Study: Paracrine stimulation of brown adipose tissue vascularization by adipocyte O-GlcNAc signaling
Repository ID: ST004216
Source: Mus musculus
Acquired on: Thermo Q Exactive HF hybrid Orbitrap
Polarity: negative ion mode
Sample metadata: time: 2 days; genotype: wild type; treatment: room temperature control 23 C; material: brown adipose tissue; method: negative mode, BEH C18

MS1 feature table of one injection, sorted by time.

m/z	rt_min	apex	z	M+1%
284.223	8.03	2.2e5	1	17
356.244	8.03	9.9e4	1	23
341.179	8.04	1.4e5	1	19
371.190	8.04	5.2e4	1	21
506.252	8.05	1.7e4	-	-
355.249	8.05	1.5e4	-	-
129.976	8.06	2.1e5	-	-
313.238	8.07	4.2e4	1	22
179.108	8.08	3.3e4	-	-
372.239	8.09	1.8e5	1	19
362.210	8.09	7.1e4	1	20
328.213	8.09	5.9e4	1	19
249.149	8.09	5.5e4	1	16
243.196	8.09	4.7e4	1	18
389.229	8.09	3.2e4	1	19
349.202	8.09	1.5e4	-	-
371.219	8.10	3.3e4	-	-
237.116	8.10	2.2e4	-	-
259.191	8.10	1.2e4	-	-
354.229	8.10	1.4e5	1	18
344.200	8.10	6.3e4	-	-
346.197	8.10	2.2e4	-	-
308.223	8.12	7.4e4	1	22
335.223	8.13	3.1e4	-	-
337.119	8.13	2.7e4	-	-
405.106	8.13	1.2e4	-	-
283.152	8.14	1.6e5	1	12
300.143	8.14	9.6e4	1	10
351.140	8.14	4.3e4	-	-
273.124	8.14	2.5e4	-	-
354.109	8.14	2.0e4	-	-
419.127	8.14	1.7e4	-	-
345.184	8.14	1.7e4	-	-
323.223	8.14	1.2e5	1	17
75.009	8.14	1.1e5	-	-
194.082	8.14	3.6e4	-	-
171.103	8.15	1.1e5	1	8
395.205	8.15	1.0e5	1	20
291.196	8.15	7.7e4	1	18
335.150	8.15	4.9e4	1	21
137.097	8.15	4.7e4	-	-
463.192	8.15	3.9e4	1	21
267.196	8.15	3.2e4	1	15
412.195	8.15	2.8e4	-	-
385.176	8.15	2.0e4	-	-
155.108	8.15	1.8e4	-	-
531.179	8.15	1.7e4	-	-
431.171	8.15	1.5e4	-	-
315.136	8.15	1.3e4	-	-
174.956	8.17	2.0e5	-	-
209.118	8.17	1.1e5	1	14
353.179	8.17	9.6e4	-	-
346.215	8.17	5.8e4	1	19
363.194	8.17	5.3e4	1	21
249.153	8.17	4.7e4	-	-
373.234	8.17	2.4e4	-	-
190.109	8.17	2.1e4	-	-
236.105	8.17	1.9e4	-	-
476.192	8.17	1.9e4	-	-
206.970	8.17	1.8e4	-	-
167.108	8.17	1.7e4	-	-
186.929	8.17	1.5e4	-	-
130.944	8.18	6.1e4	-	-
343.213	8.18	3.4e4	-	-
97.012	8.18	2.1e4	-	-
195.139	8.18	2.0e4	-	-
223.134	8.18	1.9e4	-	-
197.118	8.18	1.8e4	-	-
344.200	8.19	1.2e5	1	18
241.181	8.19	4.5e4	1	19
307.153	8.20	1.8e5	1	15
324.143	8.20	1.4e5	1	13
354.229	8.20	1.2e5	1	21
285.207	8.20	1.0e5	1	16
375.140	8.20	4.3e4	-	-
297.124	8.20	3.6e4	-	-
371.219	8.20	3.4e4	-	-
377.194	8.20	3.2e4	-	-
443.128	8.20	2.2e4	-	-
213.113	8.20	2.1e4	-	-
328.249	8.20	1.9e4	-	-
267.114	8.21	4.9e4	-	-
277.181	8.21	2.3e4	-	-
287.222	8.21	1.9e4	-	-
253.181	8.21	1.8e4	-	-
442.292	8.21	1.4e4	-	-
445.182	8.21	1.3e4	-	-
227.165	8.22	2.5e4	-	-
284.165	8.22	2.0e4	-	-
379.210	8.23	3.4e4	1	22
395.244	8.23	2.0e4	-	-
447.197	8.23	1.4e4	-	-
307.077	8.24	1.6e4	-	-
517.316	8.25	5.5e4	-	-
333.207	8.25	4.1e4	1	20
497.167	8.26	1.8e5	1	26
519.148	8.26	6.9e4	1	25
291.160	8.26	4.3e4	1	19
249.078	8.26	3.0e4	2	23
587.137	8.26	1.9e4	1	36
504.317	8.26	1.2e4	-	-
381.226	8.28	1.0e5	1	19
243.196	8.28	7.5e4	-	-
308.223	8.28	5.4e4	1	16
349.215	8.28	4.4e4	1	17
449.213	8.28	4.0e4	-	-
398.216	8.28	3.8e4	-	-
371.219	8.28	2.3e4	-	-
360.275	8.28	2.2e4	-	-
371.197	8.28	2.0e4	-	-
376.234	8.28	2.0e4	-	-
78.311	8.28	1.9e4	-	-
517.200	8.28	1.7e4	-	-
267.196	8.29	1.4e5	1	16
257.176	8.29	1.5e4	-	-
470.994	8.29	1.4e4	-	-
335.184	8.29	1.3e4	-	-
443.113	8.29	4.1e4	1	34
460.103	8.29	2.6e4	1	37
499.162	8.29	1.4e4	-	-
277.144	8.30	1.2e5	1	17
433.085	8.30	2.9e4	1	35
362.122	8.30	1.6e4	-	-
250.181	8.30	1.5e4	-	-
345.132	8.31	1.2e4	-	-
293.212	8.32	2.5e4	-	-
442.292	8.32	1.5e4	-	-
353.233	8.32	1.4e4	-	-
351.218	8.33	1.8e4	-	-
445.292	8.33	1.3e4	-	-
319.191	8.34	6.6e4	1	19
335.223	8.34	5.2e4	1	23
309.153	8.35	4.0e4	-	-
291.196	8.35	3.4e4	-	-
448.306	8.35	2.2e4	-	-
385.205	8.35	1.8e4	-	-
274.184	8.35	1.6e4	-	-
325.238	8.35	1.6e4	-	-
355.195	8.35	1.9e5	1	16
289.087	8.35	5.1e4	1	23
347.184	8.35	3.2e4	-	-
265.181	8.35	1.4e4	-	-
423.182	8.35	1.4e4	-	-
415.171	8.35	1.4e4	-	-
249.149	8.36	1.4e5	1	14
338.158	8.36	4.8e4	-	-
321.168	8.36	3.5e4	-	-
310.210	8.36	3.3e4	-	-
209.118	8.36	2.5e4	-	-
381.029	8.36	1.2e4	-	-
381.226	8.37	3.9e4	-	-
349.215	8.37	2.2e4	-	-
374.255	8.37	2.1e4	-	-
375.021	8.37	2.0e4	-	-
449.213	8.37	2.0e4	-	-
459.202	8.38	5.1e4	1	29
449.173	8.38	4.2e4	1	30
208.098	8.38	2.5e4	-	-
356.244	8.39	5.1e4	1	23
517.316	8.39	2.5e4	-	-
289.148	8.39	2.1e4	-	-
298.184	8.39	2.0e4	-	-
177.165	8.39	1.9e4	-	-
309.207	8.41	2.0e5	-	-
385.223	8.41	1.6e4	-	-
308.223	8.42	9.4e4	1	14
354.228	8.42	6.8e4	1	18
431.184	8.42	3.1e4	-	-
421.155	8.42	2.0e4	-	-
318.917	8.42	1.6e4	-	-
192.971	8.42	1.2e4	-	-
110.976	8.43	2.4e5	-	-
165.979	8.43	1.9e5	1	7
115.921	8.43	1.4e5	-	-
344.200	8.43	1.1e5	1	16
295.137	8.43	1.0e5	1	18
378.226	8.43	9.3e4	1	21
346.215	8.43	9.0e4	1	19
371.219	8.43	6.7e4	1	22
260.958	8.43	5.2e4	-	-
356.940	8.43	4.9e4	-	-
328.945	8.43	4.5e4	-	-
373.234	8.43	4.0e4	-	-
395.216	8.43	4.0e4	-	-
337.238	8.43	3.1e4	-	-
446.213	8.43	2.8e4	-	-
348.231	8.43	2.5e4	-	-
368.197	8.43	1.8e4	-	-
300.950	8.43	1.8e4	-	-
411.158	8.43	1.3e4	-	-
102.957	8.44	1.7e5	-	-
220.965	8.44	9.5e4	-	-
104.954	8.44	5.3e4	-	-
157.012	8.44	3.5e4	-	-
381.226	8.44	3.4e4	-	-
99.006	8.44	2.4e4	-	-
396.933	8.44	2.1e4	-	-
210.937	8.44	2.1e4	-	-
349.215	8.44	1.9e4	-	-
115.021	8.44	1.8e4	-	-
